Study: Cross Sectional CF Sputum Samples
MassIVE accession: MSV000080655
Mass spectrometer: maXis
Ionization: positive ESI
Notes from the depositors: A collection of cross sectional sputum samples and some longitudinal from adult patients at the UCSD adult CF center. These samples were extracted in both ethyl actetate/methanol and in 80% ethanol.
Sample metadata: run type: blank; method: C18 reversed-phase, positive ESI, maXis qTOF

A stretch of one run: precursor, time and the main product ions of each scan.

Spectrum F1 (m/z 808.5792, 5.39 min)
{"m_z": [86.0603, 95.0478, 129.0738, 133.0666, 184.0505, 184.0859, 185.0459, 186.0819, 207.1163, 207.9752, 259.1028, 265.0602, 269.2097, 337.2609, 351.9520, 361.2669, 371.2147, 387.2805, 468.3543, 496.3333, 527.8870, 545.0578, 549.0938, 590.2675, 590.7361, 602.4476, 606.5563, 708.4401, 710.2402, 725.5801, 727.2089, 746.4620, 746.5706, 749.5187, 750.4962, 806.5690],
 "relInt": [7, 8, 7, 6, 100, 7, 12, 6, 7, 9, 6, 8, 6, 8, 7, 6, 6, 6, 7, 6, 6, 6, 6, 6, 6, 6, 6, 6, 7, 6, 8, 6, 7, 8, 6, 11]}

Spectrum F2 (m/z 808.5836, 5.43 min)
{"m_z": [89.9038, 125.0617, 129.0354, 146.9489, 156.0365, 183.9696, 184.0495, 186.0520, 192.0579, 203.1581, 285.0881, 285.1553, 292.1130, 319.9460, 339.2829, 365.8640, 367.3065, 468.2337, 554.8290, 587.1033, 602.8184, 605.5427, 620.5573, 621.5183, 625.5352, 626.5201, 656.4651, 657.1937, 668.5200, 725.5478, 726.4798, 749.5228, 750.5354, 751.5087, 754.5004, 806.5594],
 "relInt": [14, 8, 10, 15, 8, 9, 100, 8, 11, 8, 8, 8, 11, 8, 9, 13, 8, 9, 8, 8, 11, 8, 19, 8, 9, 10, 8, 11, 9, 12, 8, 13, 12, 16, 9, 10]}

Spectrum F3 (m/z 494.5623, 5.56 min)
{"m_z": [124.9040, 133.9881, 167.0972, 197.0693, 210.0626, 242.2647, 247.0068, 250.8682, 255.0992, 265.0184, 322.3333, 338.3903, 345.2193, 345.3596, 349.1569, 370.9278, 374.8165, 427.3506, 494.5583],
 "relInt": [20, 13, 11, 7, 10, 11, 9, 9, 12, 15, 8, 17, 10, 19, 8, 12, 9, 15, 100]}

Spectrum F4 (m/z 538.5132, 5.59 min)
{"m_z": [110.0652, 123.1037, 140.0462, 161.1066, 183.9994, 195.9989, 222.0667, 223.9848, 227.1799, 242.2708, 252.2557, 262.2582, 264.2526, 265.2578, 265.3064, 282.2634, 282.2989, 283.2661, 286.2913, 286.9644, 301.2041, 324.7505, 333.0428, 353.3073, 364.1777, 371.1573, 394.9828, 419.0688, 427.9712, 428.2344, 435.2566, 480.5218, 490.5002, 520.4968, 521.5269, 536.5738],
 "relInt": [14, 4, 10, 5, 7, 13, 12, 5, 8, 6, 9, 12, 100, 8, 6, 17, 8, 10, 8, 9, 9, 5, 15, 5, 9, 10, 8, 7, 11, 9, 9, 7, 12, 5, 6, 12]}

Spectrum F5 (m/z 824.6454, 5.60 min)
{"m_z": [86.0586, 136.0536, 138.0298, 164.8991, 184.0499, 185.0514, 186.0549, 204.0660, 248.0483, 295.1314, 321.1243, 334.1648, 347.3277, 382.8879, 415.2318, 463.2016, 465.9139, 490.3813, 510.8767, 536.3214, 550.1146, 550.4877, 561.1829, 562.3943, 562.5259, 609.3326, 647.5114, 675.1260, 706.5420, 709.5995, 719.5313, 725.0984, 756.5385, 809.5837, 810.5002, 822.5240],
 "relInt": [8, 8, 8, 6, 100, 23, 7, 6, 10, 6, 7, 7, 8, 6, 6, 6, 6, 6, 6, 6, 7, 6, 9, 6, 8, 8, 6, 6, 7, 6, 6, 6, 6, 6, 6, 6]}

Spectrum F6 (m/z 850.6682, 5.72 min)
{"m_z": [109.0703, 124.9728, 164.9630, 177.0381, 183.9778, 184.0504, 185.0473, 250.2366, 264.2649, 309.8742, 341.3111, 372.8790, 391.0023, 392.7654, 476.4820, 489.4843, 492.3158, 498.2797, 540.4683, 555.3820, 560.4908, 562.3278, 575.4997, 588.8148, 589.5531, 605.5111, 671.5254, 695.4575, 723.4881, 728.5552, 786.5201, 788.3777, 792.6982, 793.6030, 794.5634, 850.6633],
 "relInt": [9, 11, 8, 11, 11, 100, 8, 15, 11, 9, 11, 9, 8, 8, 9, 9, 10, 7, 9, 9, 9, 9, 7, 9, 8, 9, 9, 8, 9, 8, 9, 11, 9, 8, 8, 13]}

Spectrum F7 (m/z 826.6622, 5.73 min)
{"m_z": [117.1349, 138.0275, 138.1583, 168.0056, 183.9482, 184.0502, 184.0830, 185.0482, 186.0545, 186.1470, 206.0761, 283.1681, 294.2440, 314.9906, 357.1854, 385.2607, 493.0262, 563.9979, 584.1401, 661.0217, 707.4866, 709.5201, 710.5053, 710.8816, 728.1904, 741.5225, 754.5096, 755.5275, 757.5394, 760.5626, 767.5718, 768.5695, 768.6265, 805.0255, 822.0411, 824.6559],
 "relInt": [7, 7, 8, 7, 8, 100, 7, 9, 6, 6, 10, 6, 6, 7, 8, 8, 6, 8, 9, 8, 7, 6, 7, 6, 6, 7, 6, 6, 12, 6, 12, 7, 9, 7, 9, 18]}

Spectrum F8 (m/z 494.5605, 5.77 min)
{"m_z": [104.0719, 111.0815, 150.8522, 151.1307, 178.9693, 184.0470, 185.0527, 195.7680, 197.0776, 209.1903, 223.1019, 270.3120, 271.3048, 289.2659, 308.9650, 327.2273, 331.0576, 339.1952, 381.1278, 389.2433, 423.2711, 444.5296, 451.4935, 453.9468, 463.4841, 491.3327, 494.5585],
 "relInt": [8, 9, 9, 11, 3, 9, 6, 5, 4, 8, 10, 9, 6, 7, 11, 4, 9, 4, 5, 7, 5, 9, 5, 6, 5, 4, 100]}

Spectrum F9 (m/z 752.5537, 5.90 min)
{"m_z": [86.0613, 91.0180, 109.0692, 146.9542, 162.1127, 184.0498, 185.0521, 265.2353, 268.1997, 307.2910, 309.2483, 331.1410, 337.2606, 339.2761, 361.2621, 362.2649, 363.2703, 365.3968, 387.2767, 389.2930, 390.2704, 392.2744, 441.2222, 470.9785, 549.5016, 560.4843, 571.4650, 572.4756, 577.5065, 578.5163, 609.5162, 611.5334, 612.5681, 695.4913, 697.4712, 750.5108],
 "relInt": [7, 8, 10, 17, 7, 100, 14, 7, 7, 11, 7, 8, 19, 12, 22, 9, 9, 9, 20, 10, 10, 17, 9, 8, 8, 9, 15, 10, 10, 14, 10, 9, 7, 10, 13, 8]}

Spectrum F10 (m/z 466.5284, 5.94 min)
{"m_z": [46.0283, 154.9841, 168.0108, 189.0856, 212.8873, 214.2357, 215.2348, 241.2014, 242.2616, 242.2857, 243.2653, 258.9271, 270.3038, 278.1656, 294.3009, 295.3085, 295.3388, 296.2905, 311.3039, 312.3134, 313.3170, 319.1325, 321.2350, 329.1506, 337.1188, 355.2158, 386.4285, 392.2812, 393.2780, 413.2898, 422.2453, 447.2332, 448.3144, 459.9431, 461.6543, 466.5279],
 "relInt": [7, 9, 8, 9, 6, 7, 5, 6, 7, 9, 6, 8, 7, 8, 33, 7, 6, 6, 7, 9, 6, 8, 7, 5, 7, 6, 7, 5, 7, 6, 5, 7, 6, 6, 7, 100]}

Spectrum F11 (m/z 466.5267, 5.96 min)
{"m_z": [85.0661, 93.0345, 123.0861, 134.9727, 136.9993, 154.9829, 174.1480, 174.9650, 176.0397, 178.0954, 179.1503, 188.9161, 229.9573, 242.2493, 245.2103, 245.2570, 278.1324, 283.9985, 292.2866, 294.2998, 296.3076, 312.3290, 321.2207, 353.1953, 357.6705, 388.8513, 401.1547, 426.2007, 447.2289, 448.3059, 449.3630, 461.8338, 462.3551, 464.5078, 464.8549, 466.5284],
 "relInt": [10, 8, 6, 4, 5, 7, 4, 6, 6, 6, 5, 9, 3, 6, 8, 3, 4, 4, 4, 16, 6, 3, 5, 6, 6, 6, 4, 8, 4, 4, 4, 4, 4, 6, 3, 100]}

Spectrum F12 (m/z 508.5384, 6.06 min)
{"m_z": [85.0679, 102.0631, 123.0817, 127.0375, 255.8936, 256.2452, 270.3037, 282.2923, 283.2484, 283.3087, 284.2818, 285.2762, 285.3099, 307.0078, 337.0896, 337.1735, 366.2712, 440.3189, 451.3753, 463.1975, 465.2363, 465.3907, 466.2617, 492.5365, 492.5674, 503.9806, 505.4410, 508.5376],
 "relInt": [4, 6, 7, 6, 4, 16, 6, 8, 7, 6, 5, 8, 5, 6, 5, 8, 6, 6, 8, 6, 5, 5, 4, 4, 8, 6, 6, 100]}

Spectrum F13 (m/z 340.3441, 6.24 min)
{"m_z": [88.0391, 113.9712, 158.1647, 169.0042, 172.0732, 184.0561, 186.0871, 240.2169, 264.2546, 286.1227, 296.1223, 338.3275, 340.3425],
 "relInt": [12, 12, 8, 10, 10, 10, 9, 9, 6, 17, 13, 7, 100]}

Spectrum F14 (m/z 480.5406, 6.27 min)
{"m_z": [85.9745, 88.0410, 133.0574, 150.0034, 168.0364, 175.0831, 201.0664, 223.0364, 225.0600, 228.0916, 228.2177, 231.1132, 242.2613, 254.2644, 255.2481, 256.2489, 256.2807, 270.3021, 283.2615, 284.2696, 299.0436, 300.0423, 306.1859, 317.2172, 339.3231, 347.1570, 351.0722, 368.4275, 395.6544, 424.4453, 453.2393, 464.4686, 470.9605, 477.5149, 478.5363, 480.5417],
 "relInt": [10, 14, 8, 5, 5, 6, 8, 6, 4, 5, 6, 4, 5, 6, 6, 13, 6, 7, 6, 8, 5, 6, 5, 6, 8, 4, 5, 6, 6, 6, 5, 5, 4, 4, 5, 100]}

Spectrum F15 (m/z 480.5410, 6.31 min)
{"m_z": [115.1505, 119.0473, 151.0697, 155.0695, 201.0948, 207.0993, 208.9029, 225.0245, 226.0277, 226.1443, 226.2011, 228.2143, 237.8138, 238.1235, 242.2740, 243.2622, 256.2438, 256.2786, 257.2538, 270.3169, 270.9677, 316.1456, 325.8335, 326.8499, 354.3620, 377.1525, 378.3039, 378.4393, 412.2720, 437.2873, 472.9435, 473.5057, 477.2897, 477.4851, 478.5239, 480.5409],
 "relInt": [5, 6, 5, 7, 8, 7, 5, 5, 5, 6, 4, 5, 8, 4, 8, 6, 5, 5, 7, 7, 5, 4, 4, 5, 6, 6, 7, 6, 6, 7, 4, 7, 6, 6, 5, 100]}

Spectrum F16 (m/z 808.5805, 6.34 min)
{"m_z": [86.0584, 87.0698, 103.8570, 109.0683, 124.9676, 140.1169, 146.9537, 164.9631, 169.0924, 180.0270, 184.0507, 185.0544, 186.0522, 207.9725, 348.3513, 418.2841, 506.2774, 603.5352, 604.5361, 605.5449, 623.4937, 625.5118, 626.5195, 627.5330, 628.5314, 666.4808, 747.4353, 747.5004, 749.5023, 750.5117, 751.5220, 751.6205, 752.5354, 792.5859, 806.5657, 808.5809],
 "relInt": [3, 3, 2, 2, 2, 2, 9, 2, 2, 2, 100, 5, 3, 3, 4, 2, 2, 3, 3, 4, 2, 7, 3, 5, 3, 3, 2, 2, 7, 4, 3, 3, 3, 2, 5, 14]}

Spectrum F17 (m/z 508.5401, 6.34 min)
{"m_z": [90.9156, 140.0416, 151.1284, 172.0918, 179.9923, 206.1163, 221.1139, 221.2529, 230.2258, 249.0672, 256.0814, 256.2440, 256.2755, 277.0924, 284.2781, 285.2798, 298.3336, 300.2876, 313.3101, 337.1956, 338.1820, 385.0698, 396.1772, 408.3619, 417.8207, 435.5100, 436.8510, 438.6770, 464.5164, 481.9570, 485.0956, 501.4402, 505.7255, 506.1432, 506.5145, 508.5401],
 "relInt": [5, 3, 3, 4, 3, 4, 3, 3, 4, 6, 4, 4, 2, 4, 7, 3, 2, 4, 3, 3, 3, 4, 3, 5, 3, 3, 4, 4, 2, 3, 2, 4, 2, 4, 5, 100]}

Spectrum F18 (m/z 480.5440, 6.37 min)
{"m_z": [173.1052, 184.0452, 209.1039, 210.0422, 224.0770, 226.2368, 228.2088, 228.2509, 239.1277, 242.2612, 254.2734, 256.2471, 256.2833, 258.2555, 266.9832, 277.1219, 284.2786, 285.2661, 299.0394, 312.2304, 321.3095, 326.2461, 326.3180, 335.6565, 337.0857, 338.8474, 409.0649, 420.2335, 433.1977, 439.4764, 455.9099, 461.4874, 464.4860, 477.3936, 478.4996, 480.5441],
 "relInt": [8, 7, 6, 7, 6, 5, 5, 8, 4, 7, 6, 10, 7, 5, 5, 9, 6, 6, 4, 4, 6, 5, 7, 6, 7, 6, 3, 4, 4, 8, 5, 6, 5, 5, 5, 100]}

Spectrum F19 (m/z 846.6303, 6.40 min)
{"m_z": [62.0031, 87.0085, 95.0439, 97.0622, 125.0351, 146.9535, 184.0492, 185.0527, 185.0852, 186.0602, 207.0763, 221.0901, 255.1086, 337.0913, 338.1049, 339.2831, 384.4572, 390.3029, 494.5643, 495.5499, 617.1946, 641.5649, 663.5693, 666.5789, 725.5445, 730.6226, 784.5432, 785.5521, 785.7002, 787.5624, 788.5842, 788.6791, 789.6220, 790.5695, 844.6240, 846.6362],
 "relInt": [4, 6, 6, 4, 5, 13, 100, 7, 5, 5, 5, 5, 5, 8, 5, 5, 5, 4, 4, 7, 5, 5, 5, 5, 5, 5, 10, 8, 4, 5, 8, 4, 7, 5, 6, 5]}

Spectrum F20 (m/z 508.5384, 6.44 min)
{"m_z": [90.8814, 109.0682, 123.0155, 131.0081, 133.0552, 142.9091, 156.1559, 158.1299, 171.1124, 198.9213, 215.0685, 225.1438, 242.2523, 254.2365, 256.2472, 282.3024, 283.7104, 284.2837, 285.2811, 286.3014, 299.3005, 317.1963, 326.3217, 327.3388, 334.3685, 357.2870, 391.1519, 393.2542, 394.0786, 412.1104, 480.3390, 490.9583, 492.5478, 506.5053, 506.5783, 508.5395],
 "relInt": [4, 5, 4, 4, 4, 3, 3, 3, 4, 3, 5, 4, 4, 3, 11, 3, 4, 10, 3, 3, 4, 4, 3, 3, 4, 3, 3, 5, 4, 3, 4, 5, 3, 4, 4, 100]}

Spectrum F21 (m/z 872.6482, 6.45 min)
{"m_z": [97.0651, 146.9556, 169.1777, 183.1912, 184.0498, 185.0149, 185.0553, 194.0914, 220.0508, 234.1062, 323.1086, 326.1134, 337.1082, 337.2648, 361.3362, 365.1185, 369.1341, 466.5150, 466.5536, 477.2548, 509.3009, 688.5184, 689.6142, 725.5576, 726.5533, 727.5510, 750.5034, 783.5794, 811.5414, 812.6356, 813.5812, 814.5777, 815.5820, 817.6099, 870.6305, 872.6521],
 "relInt": [8, 11, 8, 9, 100, 9, 20, 10, 9, 9, 16, 8, 10, 9, 8, 8, 8, 13, 9, 8, 9, 8, 9, 23, 9, 13, 8, 11, 9, 9, 17, 19, 14, 15, 8, 13]}

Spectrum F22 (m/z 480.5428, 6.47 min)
{"m_z": [76.9228, 103.0500, 114.0946, 124.0189, 130.8989, 151.0551, 155.9871, 165.0601, 175.0860, 225.0170, 226.2311, 228.2541, 229.2163, 243.2715, 244.2462, 255.2711, 256.2459, 257.2458, 263.1252, 284.2767, 293.8999, 306.2490, 310.3646, 312.3150, 319.9678, 332.8327, 337.0921, 350.1049, 352.3515, 410.8686, 418.2678, 418.7070, 436.4688, 466.3606, 478.5109, 480.5430],
 "relInt": [6, 6, 7, 7, 6, 5, 6, 9, 7, 6, 7, 5, 7, 5, 7, 6, 10, 5, 5, 6, 5, 5, 5, 5, 6, 5, 9, 7, 6, 6, 8, 6, 6, 5, 5, 100]}

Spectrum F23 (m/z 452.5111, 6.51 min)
{"m_z": [66.9407, 128.0504, 152.9992, 158.0701, 190.0000, 195.1066, 196.0938, 214.2327, 226.2312, 228.2482, 233.1158, 242.2680, 245.0953, 256.2597, 259.2568, 283.1952, 379.6664, 381.1437, 432.2430, 436.2406, 450.3583, 450.4680, 452.5076],
 "relInt": [12, 9, 11, 12, 7, 10, 12, 9, 14, 9, 10, 18, 6, 11, 9, 10, 10, 5, 9, 8, 8, 7, 100]}

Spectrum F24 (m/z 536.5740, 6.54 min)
{"m_z": [100.0422, 105.0317, 133.0645, 141.0765, 162.9722, 167.0022, 175.0098, 236.2174, 253.9448, 259.1352, 262.2328, 264.2526, 265.2622, 281.3113, 282.2634, 283.2662, 283.3022, 283.3257, 284.2825, 299.2958, 300.3184, 310.2896, 313.1026, 317.0726, 344.3114, 374.1050, 399.3452, 414.8759, 429.0293, 437.2793, 455.4946, 458.3630, 492.4972, 503.2939, 520.5517, 536.5740],
 "relInt": [13, 10, 13, 11, 9, 9, 12, 9, 10, 8, 11, 15, 10, 9, 42, 16, 9, 8, 36, 32, 9, 12, 10, 10, 9, 8, 10, 10, 8, 11, 9, 8, 13, 9, 10, 100]}

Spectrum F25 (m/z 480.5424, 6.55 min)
{"m_z": [106.1371, 111.0857, 116.0763, 130.0902, 139.0480, 169.0553, 175.9684, 191.0482, 196.1828, 223.2030, 227.1294, 228.2085, 230.2288, 239.1401, 242.2598, 252.1041, 254.2711, 256.2460, 257.2885, 258.2589, 284.2733, 291.8993, 323.8986, 337.0933, 341.9213, 368.9547, 372.2192, 394.0077, 402.3381, 424.4173, 454.1038, 464.5006, 465.5152, 473.1943, 478.5294, 480.5419],
 "relInt": [6, 5, 4, 5, 5, 6, 4, 4, 4, 5, 3, 5, 7, 4, 9, 5, 5, 12, 5, 4, 4, 3, 4, 4, 3, 4, 4, 5, 4, 4, 4, 5, 5, 4, 11, 100]}

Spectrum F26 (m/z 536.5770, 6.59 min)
{"m_z": [123.0905, 126.0890, 141.9587, 174.0483, 184.0480, 211.1792, 216.1253, 253.8021, 264.2500, 264.2907, 265.2520, 281.0378, 282.2646, 283.2741, 284.2774, 284.9944, 285.2764, 285.3201, 299.0570, 299.2924, 303.0115, 307.0915, 317.8589, 352.3414, 364.1499, 364.1719, 379.2751, 400.3587, 419.0161, 479.3288, 491.3109, 492.5495, 518.7253, 520.6105, 534.5370, 536.5748],
 "relInt": [7, 8, 6, 9, 7, 6, 8, 9, 28, 9, 6, 8, 54, 21, 15, 8, 8, 6, 7, 15, 7, 10, 7, 7, 7, 8, 8, 6, 7, 7, 7, 10, 6, 9, 9, 100]}

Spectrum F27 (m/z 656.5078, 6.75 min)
{"m_z": [92.1258, 98.0454, 99.0661, 133.0602, 149.1018, 151.0485, 179.0440, 181.0557, 197.0583, 198.0618, 207.0168, 207.0416, 224.7507, 225.0575, 226.0624, 227.0654, 228.1104, 243.0706, 247.2168, 269.2358, 282.1861, 283.1789, 286.2281, 294.2415, 297.2658, 311.2824, 337.1870, 339.2827, 467.3710, 544.3608, 549.3494, 553.4737, 586.2097, 606.3594, 642.6540, 654.6242],
 "relInt": [5, 4, 4, 4, 4, 12, 8, 5, 29, 4, 4, 15, 4, 100, 18, 6, 4, 5, 4, 4, 4, 4, 4, 4, 5, 4, 7, 5, 4, 4, 6, 5, 4, 4, 4, 4]}

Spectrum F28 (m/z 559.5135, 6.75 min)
{"m_z": [95.0112, 97.0653, 99.0443, 115.0996, 137.1043, 148.0790, 166.0992, 169.0411, 186.7937, 211.0786, 236.1982, 242.2719, 281.2785, 282.2629, 287.1201, 298.2656, 314.2615, 319.2611, 345.1794, 360.2287, 383.3210, 384.3336, 385.3554, 433.1741, 451.3130, 453.1732, 484.8821, 489.3135, 508.7102, 520.2488, 554.4844, 557.3772, 557.4354, 557.4937, 557.5688, 559.5120],
 "relInt": [9, 9, 9, 6, 6, 9, 8, 7, 8, 11, 9, 6, 6, 8, 7, 7, 7, 10, 8, 7, 6, 6, 7, 12, 6, 7, 8, 9, 9, 8, 9, 5, 7, 8, 9, 100]}

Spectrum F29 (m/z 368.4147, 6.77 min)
{"m_z": [85.0277, 93.0346, 94.9762, 105.0342, 108.0098, 109.0373, 121.0738, 123.0907, 133.0486, 133.0669, 134.0771, 135.0916, 145.0770, 147.0885, 149.1041, 187.1252, 209.8987, 214.1368, 229.1805, 244.0818, 284.2905, 308.1170, 308.1589, 324.3100, 348.3518, 350.2765, 368.4146],
 "relInt": [13, 11, 12, 9, 10, 11, 15, 10, 13, 14, 11, 15, 8, 5, 8, 8, 16, 11, 8, 8, 13, 7, 13, 8, 14, 7, 100]}

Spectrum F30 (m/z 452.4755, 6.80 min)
{"m_z": [85.0606, 95.0517, 102.0651, 138.1000, 154.1399, 160.2070, 180.1576, 192.8662, 198.1901, 200.1766, 201.1766, 209.1730, 220.8330, 226.2370, 228.2146, 229.2145, 233.1338, 233.2735, 242.2585, 255.2579, 256.2491, 257.2438, 260.2210, 261.1262, 270.2969, 284.2665, 338.1160, 383.3083, 405.0141, 414.1510, 420.1603, 435.6716, 436.4782, 450.2440, 450.4905, 452.4754],
 "relInt": [9, 11, 8, 11, 10, 12, 7, 10, 8, 8, 10, 10, 8, 10, 48, 7, 9, 11, 10, 9, 24, 7, 7, 9, 8, 9, 8, 12, 10, 11, 10, 8, 11, 7, 11, 100]}

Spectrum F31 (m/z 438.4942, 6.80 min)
{"m_z": [61.0545, 98.9491, 127.0804, 148.9971, 182.0896, 184.0534, 190.0985, 198.1957, 210.0683, 214.2383, 215.2376, 219.0668, 221.1345, 228.2209, 242.2424, 242.2691, 254.1157, 256.2404, 270.2939, 280.2850, 286.2846, 288.7522, 296.3144, 302.1365, 310.2926, 313.1692, 317.9864, 346.7205, 353.2177, 354.3095, 359.1721, 381.2094, 389.8593, 410.4252, 420.4496, 438.4956],
 "relInt": [8, 8, 5, 8, 9, 9, 4, 5, 7, 9, 5, 6, 6, 8, 8, 12, 7, 7, 16, 5, 10, 6, 8, 5, 8, 5, 5, 5, 4, 7, 6, 8, 10, 5, 6, 100]}

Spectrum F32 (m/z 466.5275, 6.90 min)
{"m_z": [100.0382, 110.0236, 133.0599, 138.0884, 144.0703, 157.0568, 174.1324, 215.2349, 229.1231, 236.2223, 239.1372, 240.2576, 240.8034, 242.1535, 242.2657, 243.2220, 243.2741, 257.7194, 264.2423, 268.2845, 269.1383, 270.2992, 294.8347, 296.9001, 300.1082, 311.3146, 313.3242, 360.7263, 405.1425, 407.1176, 439.4561, 441.3753, 447.1199, 449.4939, 464.5080, 466.5275],
 "relInt": [2, 2, 2, 3, 2, 2, 2, 2, 2, 2, 2, 3, 2, 2, 2, 2, 2, 2, 2, 2, 2, 2, 2, 2, 2, 2, 2, 2, 2, 2, 2, 2, 2, 2, 3, 100]}

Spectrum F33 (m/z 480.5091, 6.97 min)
{"m_z": [84.0494, 88.0357, 91.9731, 116.0796, 130.0919, 133.0546, 134.0712, 144.1144, 148.1104, 153.0633, 177.1391, 214.2358, 228.2148, 242.2641, 254.1035, 255.2716, 256.2459, 256.2791, 257.2545, 258.2766, 267.3220, 270.2976, 271.1940, 281.9589, 284.2819, 309.7000, 312.3159, 343.9688, 396.2094, 421.2621, 456.8835, 464.5033, 472.2701, 477.5163, 478.5184, 480.5099],
 "relInt": [2, 3, 2, 2, 2, 2, 2, 2, 2, 2, 2, 2, 6, 2, 2, 2, 8, 5, 3, 2, 2, 3, 2, 2, 3, 2, 3, 2, 2, 2, 2, 2, 2, 2, 2, 100]}

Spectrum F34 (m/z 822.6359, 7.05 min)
{"m_z": [112.0878, 146.9540, 171.1307, 183.8971, 184.0500, 238.0530, 242.2555, 286.3049, 345.1972, 346.1508, 350.1468, 389.2057, 445.1169, 455.4902, 463.2704, 466.1374, 480.3174, 572.4713, 617.5970, 627.5353, 639.5571, 655.5392, 754.4626, 756.5697, 760.5242, 761.4846, 761.5257, 763.4871, 763.5383, 764.5594, 765.5667, 768.4853, 768.5665, 818.6022, 820.6236, 822.6322],
 "relInt": [5, 5, 4, 5, 100, 6, 4, 4, 4, 7, 5, 4, 4, 4, 5, 5, 5, 4, 4, 4, 4, 4, 4, 7, 5, 4, 7, 4, 9, 5, 6, 6, 4, 5, 9, 17]}

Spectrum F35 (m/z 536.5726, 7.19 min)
{"m_z": [61.9485, 74.0083, 97.0633, 167.0334, 168.0326, 169.0255, 180.0273, 225.0216, 239.0802, 264.2535, 265.2603, 268.2820, 282.2665, 283.2682, 284.2784, 284.3131, 299.0468, 300.0495, 301.0488, 302.0474, 324.1354, 344.9669, 345.9690, 359.0127, 415.0374, 416.0208, 418.0189, 431.0747, 447.1542, 466.4860, 479.4908, 480.5056, 492.5433, 534.5544, 534.5911, 536.5729],
 "relInt": [4, 4, 4, 11, 4, 3, 3, 4, 5, 10, 5, 4, 20, 5, 10, 4, 20, 3, 3, 4, 3, 6, 7, 6, 4, 3, 3, 4, 3, 3, 3, 4, 3, 5, 3, 100]}

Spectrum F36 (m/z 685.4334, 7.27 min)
{"m_z": [90.9384, 110.0717, 114.1095, 117.0554, 133.0627, 150.0597, 165.0602, 166.9945, 168.8780, 169.0227, 179.0370, 184.0463, 214.1076, 221.0283, 239.0770, 241.0542, 251.1550, 253.1693, 269.2460, 295.0999, 301.0528, 347.2430, 353.0500, 355.0605, 361.0172, 369.3217, 373.0792, 400.3471, 413.0598, 429.0757, 498.2784, 552.3284, 607.3727, 609.3906, 683.5169, 685.4332],
 "relInt": [6, 5, 7, 5, 6, 6, 6, 7, 6, 5, 7, 6, 5, 9, 6, 11, 7, 6, 5, 6, 6, 5, 5, 8, 8, 6, 5, 6, 7, 15, 6, 9, 5, 6, 12, 100]}

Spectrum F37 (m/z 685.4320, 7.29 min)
{"m_z": [99.0440, 149.0308, 165.0624, 178.1242, 185.1066, 195.0784, 239.0681, 240.0752, 241.0517, 254.2738, 266.9764, 295.1018, 299.0340, 301.0347, 335.2083, 359.0166, 362.0142, 407.9233, 429.0775, 430.0731, 431.1102, 441.1905, 469.3310, 481.4525, 484.2412, 496.2348, 498.0616, 553.3286, 600.5067, 606.5674, 608.4931, 612.5799, 615.0770, 617.5594, 664.4423, 685.4310],
 "relInt": [10, 6, 6, 7, 7, 7, 7, 6, 12, 6, 6, 8, 6, 6, 8, 15, 6, 7, 6, 12, 6, 7, 6, 6, 7, 6, 7, 7, 7, 7, 7, 6, 6, 7, 11, 100]}

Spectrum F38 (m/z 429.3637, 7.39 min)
{"m_z": [91.0160, 99.0441, 109.0671, 121.0735, 123.0529, 133.0721, 135.0539, 137.0667, 137.0853, 146.0771, 148.0882, 149.0703, 151.0500, 163.0879, 165.0652, 166.0680, 175.0881, 176.0580, 177.0660, 177.1106, 187.0895, 191.0818, 192.0878, 202.0799, 202.0997, 205.0983, 214.1160, 215.1238, 229.1346, 233.1307, 235.0531, 239.0693, 246.1419, 303.2190, 311.2826, 411.3533],
 "relInt": [14, 10, 25, 11, 10, 17, 13, 20, 16, 11, 10, 14, 13, 21, 100, 22, 17, 22, 33, 17, 11, 16, 13, 12, 13, 21, 16, 11, 14, 26, 12, 14, 12, 10, 11, 17]}

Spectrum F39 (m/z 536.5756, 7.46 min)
{"m_z": [58.0476, 82.0251, 89.0256, 97.0672, 132.0711, 151.0113, 157.1118, 193.0738, 211.1796, 212.2152, 214.0933, 222.1354, 252.2564, 262.2406, 264.2525, 265.2567, 266.2492, 280.2457, 282.2613, 282.3076, 283.2732, 284.2876, 299.2780, 312.3260, 329.3533, 346.3474, 346.9582, 436.4363, 460.0591, 462.4928, 492.5437, 520.5298, 520.5678, 533.8441, 534.5499, 536.5720],
 "relInt": [7, 10, 8, 7, 7, 6, 6, 9, 6, 7, 7, 7, 11, 9, 100, 23, 6, 7, 23, 6, 18, 12, 9, 6, 7, 7, 7, 6, 6, 7, 7, 8, 7, 6, 10, 53]}

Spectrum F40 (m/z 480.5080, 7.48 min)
{"m_z": [88.0375, 90.9365, 92.9943, 140.0488, 148.9948, 177.0490, 184.8692, 200.0842, 218.2028, 228.2166, 228.2502, 229.2165, 238.2312, 242.8285, 256.2480, 256.2821, 256.8872, 257.2486, 282.2994, 284.2770, 301.7190, 313.3878, 325.1847, 339.2726, 349.0979, 363.2987, 373.4135, 391.4080, 432.8965, 449.4183, 465.3957, 465.5200, 471.1386, 471.9330, 478.2158, 480.5101],
 "relInt": [4, 6, 6, 5, 4, 4, 4, 4, 4, 7, 7, 6, 4, 4, 26, 4, 7, 6, 5, 5, 4, 3, 4, 4, 3, 4, 4, 6, 4, 6, 5, 4, 6, 7, 3, 100]}

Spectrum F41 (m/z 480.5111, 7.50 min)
{"m_z": [84.9323, 85.0625, 88.0356, 136.0444, 142.0963, 162.0319, 167.0819, 184.0482, 184.0725, 227.1772, 228.2152, 228.9245, 229.2134, 233.0460, 237.9213, 239.7310, 256.2476, 256.2947, 257.2409, 258.2611, 261.8016, 270.2583, 284.2936, 285.2766, 298.2961, 338.3284, 339.2725, 347.8619, 380.0501, 395.4299, 431.6811, 462.4880, 465.4855, 469.5389, 476.7603, 480.5067],
 "relInt": [11, 15, 10, 9, 7, 8, 9, 7, 9, 9, 9, 8, 7, 9, 8, 8, 13, 9, 13, 11, 6, 7, 9, 7, 8, 9, 13, 7, 13, 11, 8, 7, 8, 9, 8, 100]}

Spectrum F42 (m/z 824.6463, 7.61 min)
{"m_z": [83.0440, 84.0748, 98.9451, 109.0661, 121.0517, 138.0298, 146.9581, 159.0664, 183.8134, 184.0510, 185.0532, 186.0521, 214.0113, 226.9462, 235.0684, 265.2448, 273.0694, 292.0882, 307.9664, 308.3188, 313.2570, 366.1227, 429.0288, 476.1696, 552.4951, 559.8839, 602.5015, 618.8898, 630.6511, 651.6762, 728.9202, 754.5269, 766.5722, 822.6394, 822.7595, 824.6345],
 "relInt": [10, 7, 7, 8, 6, 8, 7, 5, 7, 100, 17, 5, 5, 6, 6, 5, 6, 6, 7, 6, 6, 6, 5, 5, 7, 6, 7, 6, 6, 5, 6, 8, 8, 13, 7, 10]}

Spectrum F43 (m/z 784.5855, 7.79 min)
{"m_z": [84.0457, 124.9706, 129.0783, 135.0881, 136.0466, 146.9556, 184.0491, 185.0508, 214.0985, 245.0576, 253.1182, 262.2228, 293.1435, 301.1489, 366.1607, 378.1992, 380.7281, 412.1748, 414.8712, 474.9599, 486.8218, 519.7667, 521.8310, 532.7822, 538.7457, 558.2104, 602.1696, 602.7356, 603.5461, 605.5354, 631.8047, 658.2032, 725.7729, 734.1300, 744.4321, 781.9327],
 "relInt": [11, 8, 7, 7, 9, 11, 100, 7, 11, 7, 10, 8, 9, 9, 8, 8, 9, 10, 9, 8, 7, 8, 9, 8, 7, 8, 9, 8, 9, 9, 9, 8, 9, 8, 7, 9]}
